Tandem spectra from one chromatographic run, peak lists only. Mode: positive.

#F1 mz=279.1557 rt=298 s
143.076	52
153.111	49
189.047	52
205.132	52
208.981	48
222.169	49
233.131	77
261.210	73
261.229	64
277.182	100

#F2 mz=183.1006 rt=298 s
89.057	30
113.965	57
126.969	52
140.958	42
159.927	31
159.970	30
165.088	100
165.158	32
166.100	52
181.096	33

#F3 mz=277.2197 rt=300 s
83.088	12
109.103	19
151.111	12
165.087	16
179.089	11
180.089	11
247.053	11
261.188	17
261.224	13
277.217	100

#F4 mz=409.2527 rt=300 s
150.131	5
163.054	3
216.138	3
237.134	4
269.131	4
365.282	4
373.217	3
407.228	10
407.271	6
409.259	100

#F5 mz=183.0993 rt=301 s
107.086	73
109.066	57
112.937	27
121.086	32
137.121	62
137.958	100
141.958	53
148.983	49
165.096	62

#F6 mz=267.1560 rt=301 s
86.110	12
97.104	11
127.094	8
139.147	8
153.090	8
161.117	10
249.193	8
265.138	8
265.254	11
267.155	100

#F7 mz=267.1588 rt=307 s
95.092	7
109.104	6
127.081	9
147.115	10
163.023	7
194.859	9
223.183	8
229.157	7
265.185	7
267.156	100

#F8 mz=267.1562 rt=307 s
91.047	6
100.085	7
107.085	6
141.138	5
187.134	6
203.127	7
225.154	6
249.144	5
251.202	7
267.157	100

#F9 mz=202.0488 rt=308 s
109.103	20
159.959	100
165.120	69
169.119	88
172.095	68
183.064	86
183.122	95

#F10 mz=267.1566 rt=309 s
107.078	9
154.822	8
179.084	13
181.088	11
188.030	11
239.247	7
249.152	12
250.193	12
265.168	7
267.155	100

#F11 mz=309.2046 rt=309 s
91.050	30
95.088	36
165.091	32
166.087	30
188.147	34
193.120	57
245.178	31
291.181	53
307.201	61
309.201	100

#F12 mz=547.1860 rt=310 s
233.075	19
234.063	7
261.113	11
335.176	7
335.218	30
337.106	100
338.109	30
510.003	7
545.303	8
545.348	8

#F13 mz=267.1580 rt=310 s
83.069	56
93.068	100
126.092	58
191.180	64
205.193	71
218.078	45
249.157	58
251.207	49
263.039	62
265.179	49

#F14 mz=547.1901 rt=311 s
233.080	24
234.079	6
261.113	9
335.226	9
336.981	4
337.030	4
337.106	100
337.231	10
338.108	23
545.315	6

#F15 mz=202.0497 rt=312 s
87.031	78
176.990	48
184.128	100

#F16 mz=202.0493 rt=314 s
89.119	15
99.080	24
113.100	16
135.981	5
142.127	13
183.174	10
185.122	12
202.049	100

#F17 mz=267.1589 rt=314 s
99.044	12
107.046	19
177.098	7
216.020	8
219.089	12
231.186	11
249.105	10
249.228	9
265.165	7
267.155	100

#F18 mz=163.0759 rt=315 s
105.036	12
163.076	100

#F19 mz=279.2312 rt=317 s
97.105	19
136.114	14
141.123	26
149.098	14
155.145	16
222.075	17
239.113	15
261.225	17
277.219	24
279.233	100

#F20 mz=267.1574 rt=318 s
113.097	10
146.108	12
175.149	10
207.108	9
207.189	10
215.159	16
221.223	10
251.156	10
251.201	14
267.155	100

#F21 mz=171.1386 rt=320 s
95.089	5
147.971	3
171.139	100

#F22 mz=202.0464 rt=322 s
103.070	14
114.106	19
141.939	14
165.064	14
174.134	10
183.027	22
191.058	13
202.047	100

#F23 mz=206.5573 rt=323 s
100.041	6
105.033	100
106.033	14
135.067	15
151.937	6
179.000	18
196.993	10
197.018	33

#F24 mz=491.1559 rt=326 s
105.036	23
149.062	29
160.990	10
178.999	7
197.017	6
267.048	7
334.098	100
335.100	8
371.078	11
475.111	21

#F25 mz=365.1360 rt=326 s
105.037	4
105.077	3
187.136	4
211.093	5
226.189	4
249.165	4
305.203	4
363.221	4
363.311	4
365.141	100

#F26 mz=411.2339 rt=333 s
119.072	88
123.083	59
151.111	64
163.078	81
177.131	67
239.084	77
258.061	100
369.181	85
385.765	59
391.234	59

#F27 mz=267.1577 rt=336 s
98.054	11
167.099	9
179.105	13
210.162	10
223.205	11
227.033	11
233.176	15
243.015	10
245.052	11
267.158	100

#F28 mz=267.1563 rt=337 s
86.974	12
167.134	10
195.147	16
205.180	11
212.103	12
233.221	12
248.166	11
251.137	13
251.202	32
267.158	100

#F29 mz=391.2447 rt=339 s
195.140	2
249.059	2
250.128	3
263.226	4
343.185	2
354.276	2
356.235	3
389.195	3
389.222	2
391.245	100

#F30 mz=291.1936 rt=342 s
201.088	3
219.181	2
220.222	2
229.079	2
236.142	3
237.210	3
249.194	3
275.212	2
277.141	3
291.193	100

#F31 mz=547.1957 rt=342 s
233.043	6
233.083	20
291.196	8
337.031	10
337.106	100
337.202	6
337.249	7
338.104	16
545.262	6
545.357	9

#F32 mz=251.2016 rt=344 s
91.052	62
109.088	65
125.098	98
126.105	74
133.094	84
167.103	79
173.102	64
173.125	81
205.191	79
233.169	100

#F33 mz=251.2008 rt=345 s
95.083	76
107.085	53
111.114	64
151.111	42
161.133	46
183.137	42
193.188	43
205.194	50
206.206	53
235.216	100

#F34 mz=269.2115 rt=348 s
107.090	50
109.100	29
135.121	27
205.195	71
217.197	29
235.209	38
251.199	100
251.228	26
252.198	38
253.213	29

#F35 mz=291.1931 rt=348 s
105.037	10
113.092	10
125.117	8
172.110	9
175.118	9
181.092	9
275.202	8
285.058	11
289.174	10
291.197	100

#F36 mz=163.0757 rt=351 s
105.034	47
163.074	100

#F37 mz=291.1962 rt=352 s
105.036	11
119.086	16
125.046	9
149.016	12
155.944	14
169.105	8
173.138	8
247.214	11
251.158	10
291.194	100

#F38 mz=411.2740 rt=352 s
99.084	14
177.104	14
241.191	17
251.165	18
269.135	14
283.166	24
295.153	100
296.161	15
371.150	15
409.226	15

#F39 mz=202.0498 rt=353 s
109.101	15
202.050	100

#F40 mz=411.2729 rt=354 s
93.072	14
141.093	13
169.051	42
184.065	15
241.110	17
255.116	13
371.158	12
409.182	16
409.233	16
411.278	100

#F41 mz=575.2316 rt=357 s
187.130	4
233.076	15
261.111	7
333.193	3
337.105	22
338.106	5
365.137	100
366.137	18
367.142	4
573.327	3

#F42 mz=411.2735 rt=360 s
97.096	30
107.085	17
278.245	20
281.134	66
282.137	20
371.073	18
371.137	18
393.335	17
409.268	39
411.277	100

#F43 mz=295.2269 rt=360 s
113.077	12
123.114	15
151.116	13
189.114	45
277.170	15
277.214	100
278.225	30
279.192	14
293.216	49
295.223	61

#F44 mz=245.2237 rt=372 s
105.075	6
124.040	7
124.088	16
133.102	10
148.078	7
161.134	7
173.127	6
175.147	13
211.172	8
245.227	100

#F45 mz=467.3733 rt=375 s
177.109	32
187.136	28
195.102	27
245.224	34
263.240	33
295.223	38
449.358	46
451.359	100
452.353	35
465.318	78

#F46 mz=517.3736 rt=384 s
183.139	5
227.133	9
245.133	7
261.148	5
275.115	7
324.255	5
327.246	5
515.283	7
515.351	13
517.370	100

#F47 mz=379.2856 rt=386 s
98.966	46
98.982	46
117.006	29
311.194	28
319.217	32
341.206	41
356.208	28
377.227	38
377.260	33
377.309	100

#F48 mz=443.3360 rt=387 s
125.041	4
125.102	6
135.121	4
232.097	4
233.084	7
260.014	4
367.242	4
441.298	13
441.334	22
443.335	100

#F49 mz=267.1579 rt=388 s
123.124	11
163.157	9
165.091	11
174.113	7
191.174	8
249.129	8
249.158	8
265.145	9
265.258	8
267.157	100

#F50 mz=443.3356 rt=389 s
119.084	2
135.114	2
165.043	2
233.046	2
233.078	6
291.172	2
427.321	2
427.359	3
441.309	15
443.333	100

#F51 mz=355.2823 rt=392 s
133.084	1
169.126	3
261.217	3
332.287	1
337.279	2
353.200	2
353.266	11
353.364	2
353.398	2
355.279	100

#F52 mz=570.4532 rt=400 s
89.059	6
133.089	12
177.115	7
315.289	7
337.114	5
371.232	7
553.434	27
554.358	5
554.428	6
570.448	100

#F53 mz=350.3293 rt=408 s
88.115	7
89.052	10
99.049	10
107.052	8
113.129	8
127.141	8
151.093	37
333.300	100
334.287	10
334.313	9

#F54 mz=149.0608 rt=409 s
105.026	20
149.061	100

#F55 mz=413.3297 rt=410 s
161.132	100
177.098	54
191.179	50
279.251	51
285.188	49
385.338	50
395.364	52
411.278	82
411.354	61
411.402	49

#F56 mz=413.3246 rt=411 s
190.126	5
205.119	4
212.155	3
222.112	4
253.204	4
285.240	5
394.354	3
407.105	4
411.266	4
413.319	100

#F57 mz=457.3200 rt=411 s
117.070	17
173.145	18
193.164	17
207.167	22
229.141	45
231.086	19
233.154	18
237.173	19
437.345	18
455.352	100

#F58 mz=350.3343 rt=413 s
109.106	13
114.093	15
151.096	55
208.142	13
251.095	11
271.254	16
303.178	13
303.203	15
333.297	100
334.314	12

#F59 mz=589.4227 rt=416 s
207.081	3
251.124	3
278.171	4
337.105	5
338.094	3
371.248	4
522.299	4
569.347	3
587.371	7
589.429	100

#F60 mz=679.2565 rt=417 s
227.131	5
337.101	75
338.111	14
365.035	3
365.056	2
365.135	100
366.142	33
367.132	4
677.422	13
677.481	12

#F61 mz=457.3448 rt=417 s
95.079	20
109.065	17
161.098	19
175.078	16
211.206	100
229.213	16
230.217	16
423.278	21
455.307	29
455.345	18

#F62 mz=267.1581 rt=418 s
155.145	91
195.203	62
223.208	91
229.222	99
232.045	100
237.217	74
249.099	61
249.139	73
251.189	82
265.147	97

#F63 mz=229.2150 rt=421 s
97.106	8
105.027	11
111.120	8
117.086	18
160.135	9
165.121	14
175.121	8
211.084	10
213.139	9
229.211	100

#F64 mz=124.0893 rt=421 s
124.065	27
124.089	100

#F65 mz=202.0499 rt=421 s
106.052	19
118.064	11
155.974	19
183.023	5
202.047	100

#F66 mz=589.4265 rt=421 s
253.060	3
265.199	3
291.286	4
337.113	4
409.322	14
409.351	10
410.337	5
427.357	4
587.391	4
589.431	100

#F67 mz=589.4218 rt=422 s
211.125	4
328.151	3
409.340	18
410.248	4
410.350	4
414.295	4
427.340	4
490.133	4
587.366	5
589.425	100

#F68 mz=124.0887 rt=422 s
99.372	5
124.087	100

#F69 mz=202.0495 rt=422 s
117.096	16
143.047	11
182.042	13
183.106	2
202.049	100

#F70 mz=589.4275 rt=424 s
117.066	5
175.103	5
261.101	5
333.176	5
337.083	9
337.111	8
411.363	7
480.397	5
587.373	5
589.419	100

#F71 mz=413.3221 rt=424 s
145.096	4
175.105	5
179.142	4
201.150	4
205.192	4
326.288	5
333.337	4
402.476	5
411.357	38
413.324	100

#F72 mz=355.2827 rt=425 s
90.052	48
137.145	43
163.132	42
195.102	43
198.177	47
313.291	59
331.310	100
337.214	54
338.328	45
353.269	80

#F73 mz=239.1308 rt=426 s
106.039	46
127.071	33
163.077	100
165.080	19
171.994	10
220.217	21
237.212	35

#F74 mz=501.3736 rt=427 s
124.077	3
243.124	4
262.109	4
277.214	4
343.173	3
484.400	4
499.327	6
499.348	7
499.383	7
501.373	100

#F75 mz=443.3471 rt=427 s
95.084	34
101.065	37
173.103	34
243.178	34
266.144	51
268.178	43
397.329	34
409.327	47
423.295	38
441.312	100

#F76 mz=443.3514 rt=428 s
148.068	54
166.090	57
233.070	100
239.146	57
249.173	63
293.226	57
355.221	61
425.353	78
441.325	81
441.363	84

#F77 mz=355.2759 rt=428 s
111.080	8
149.084	7
212.194	7
331.311	7
332.315	9
338.346	10
353.082	8
353.170	13
353.201	7
353.268	100

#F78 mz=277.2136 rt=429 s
109.095	14
111.081	13
125.093	14
143.068	20
163.108	15
235.170	10
275.261	15
277.212	100

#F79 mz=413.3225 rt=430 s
95.091	6
163.150	5
183.166	6
393.296	6
393.367	5
398.182	7
411.262	5
411.311	12
411.365	28
413.325	100

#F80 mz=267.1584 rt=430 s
115.071	100
125.087	84
189.161	95
229.214	91
249.098	84
265.189	95
265.264	76

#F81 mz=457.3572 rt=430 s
131.090	53
205.198	66
207.179	51
227.130	100
246.215	64
325.295	65
437.311	62
439.347	81
455.283	55
455.332	77

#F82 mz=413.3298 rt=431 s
91.052	19
95.076	13
109.102	25
123.123	13
159.121	13
214.170	16
354.272	13
411.312	14
411.362	74
413.328	100

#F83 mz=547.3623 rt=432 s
84.870	6
123.120	7
213.104	6
233.077	9
337.104	53
338.049	6
338.108	14
545.322	9
545.403	36
547.359	100

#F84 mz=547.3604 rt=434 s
229.162	11
233.052	8
233.075	8
243.116	9
291.126	7
337.104	100
338.109	29
545.351	15
545.391	27
547.356	93

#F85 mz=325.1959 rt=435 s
85.105	100
149.135	50
156.079	42
157.124	53
163.087	40
191.191	53
195.154	46
223.179	43
229.151	53
308.300	41

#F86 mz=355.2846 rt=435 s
93.044	9
113.084	12
116.061	12
119.066	10
143.038	11
265.243	15
301.180	12
331.300	23
332.289	10
355.286	100

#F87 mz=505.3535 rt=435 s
113.137	6
122.056	7
201.111	6
215.088	6
285.177	7
358.236	6
503.030	7
503.308	7
503.351	13
505.350	100

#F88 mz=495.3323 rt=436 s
213.151	6
247.020	7
261.191	7
285.070	6
337.278	7
385.299	6
480.364	6
493.327	23
493.361	23
495.333	100

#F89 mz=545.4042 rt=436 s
133.070	4
233.072	11
267.134	5
277.199	5
333.242	7
337.031	6
337.101	42
338.101	10
543.400	6
545.401	100

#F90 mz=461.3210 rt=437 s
98.985	9
109.105	8
169.062	8
187.093	9
219.150	8
425.330	12
458.362	14
459.292	20
459.331	13
461.317	100

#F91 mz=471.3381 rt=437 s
166.998	29
177.163	26
227.127	40
261.120	28
299.249	30
327.290	27
411.321	32
455.313	52
455.342	40
471.342	100

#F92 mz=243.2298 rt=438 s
107.085	94
109.104	100
165.130	75
201.172	54
202.187	79
217.193	57

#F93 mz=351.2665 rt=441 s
95.047	8
98.963	14
98.985	100
116.988	15
212.126	8
333.198	8
334.236	8
349.202	14
349.267	8
351.264	15

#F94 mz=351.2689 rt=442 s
98.983	100
116.997	23
211.109	12
212.093	13
239.118	17
279.098	14
333.238	15
333.291	15
349.185	27
349.266	28

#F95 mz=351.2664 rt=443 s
98.986	100
116.981	11
211.109	15
229.125	7
239.152	8
260.858	4
278.167	11

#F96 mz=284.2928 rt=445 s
149.122	41
168.139	51
228.188	75
228.232	100
240.201	82
247.252	48
260.945	51
266.248	71
267.202	57
282.292	52

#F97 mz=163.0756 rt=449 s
163.048	30
163.074	100
163.144	21

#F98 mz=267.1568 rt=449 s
167.121	14
173.116	10
197.164	15
209.118	11
229.793	15
236.130	14
249.144	25
250.158	11
251.181	11
267.158	100

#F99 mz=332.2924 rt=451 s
105.050	14
105.072	13
106.075	5
122.100	9
123.114	6
125.123	4
149.056	47
150.053	6
228.234	11
332.295	100

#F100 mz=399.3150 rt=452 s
143.072	91
255.222	81
258.181	91
277.190	55
342.209	86
379.293	68
380.301	100
382.315	61
397.296	70
397.348	75

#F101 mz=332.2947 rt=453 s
105.069	36
106.074	18
122.094	23
149.059	50
150.066	9
166.130	9
316.125	12
329.792	4
330.266	6
332.293	100

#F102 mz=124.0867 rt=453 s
123.079	8
123.094	40
123.970	13
124.087	100

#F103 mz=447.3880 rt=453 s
287.185	20
411.367	36
427.311	26
427.358	65
429.367	100
430.376	42
431.383	20
445.223	20
445.370	63
447.388	68

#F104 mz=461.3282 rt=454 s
173.132	31
203.119	31
239.177	44
409.356	30
427.353	56
441.351	55
443.309	69
445.365	100
459.311	51
461.331	49

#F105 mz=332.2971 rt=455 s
109.105	18
149.035	23
149.062	100
150.044	18
151.094	17
161.103	10
240.277	12
252.997	16
330.196	15
332.298	14

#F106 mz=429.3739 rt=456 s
80.937	29
137.096	37
201.152	29
212.133	31
243.168	25
357.112	42
411.368	100
412.387	32
427.291	67
427.342	72

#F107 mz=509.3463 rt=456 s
95.050	5
189.100	6
195.058	6
253.108	7
256.241	5
493.356	6
507.296	7
507.328	12
507.355	13
509.346	100

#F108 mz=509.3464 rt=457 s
93.077	3
163.103	3
197.078	5
213.108	3
257.253	4
265.257	3
493.303	3
507.321	10
507.347	10
509.345	100

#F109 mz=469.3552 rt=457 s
97.101	7
99.060	7
157.095	9
175.102	18
203.095	7
213.106	22
280.179	7
466.348	7
467.355	17
469.350	100

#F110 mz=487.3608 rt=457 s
213.112	100
231.125	35
313.272	58
314.273	28
469.288	13
469.344	59
470.360	39
485.287	17
485.355	30
487.357	60

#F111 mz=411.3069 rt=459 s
109.066	11
161.098	12
165.152	12
173.123	15
211.099	13
239.232	13
393.344	13
409.283	11
409.305	12
411.306	100

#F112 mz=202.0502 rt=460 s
128.017	7
177.948	19
202.048	100

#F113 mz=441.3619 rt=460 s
123.122	37
228.197	44
233.055	36
233.075	50
313.259	47
406.346	47
423.326	41
439.248	46
439.331	100
439.370	72

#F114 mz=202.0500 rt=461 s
165.092	9
202.048	100

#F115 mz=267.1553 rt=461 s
95.077	19
109.108	9
152.146	8
164.154	8
192.182	8
248.238	8
249.115	8
249.232	10
265.251	20
267.156	100

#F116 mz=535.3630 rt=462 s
201.164	7
282.282	5
295.162	5
371.105	7
437.382	6
493.297	7
516.358	6
532.346	5
533.392	45
535.366	100

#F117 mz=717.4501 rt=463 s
213.110	6
261.208	7
337.042	6
337.103	14
365.130	9
543.348	6
589.320	5
715.368	6
715.460	13
717.459	100

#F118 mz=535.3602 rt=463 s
189.100	4
225.096	5
233.080	5
265.242	5
295.224	5
325.218	5
361.266	5
533.235	5
533.377	25
535.365	100

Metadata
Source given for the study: environmental samples
MS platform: maXis
Treatment: cadaver decomposition
Method: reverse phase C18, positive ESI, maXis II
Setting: semi-arid steppe facility
Material: soil swab near human cadaver
Dataset: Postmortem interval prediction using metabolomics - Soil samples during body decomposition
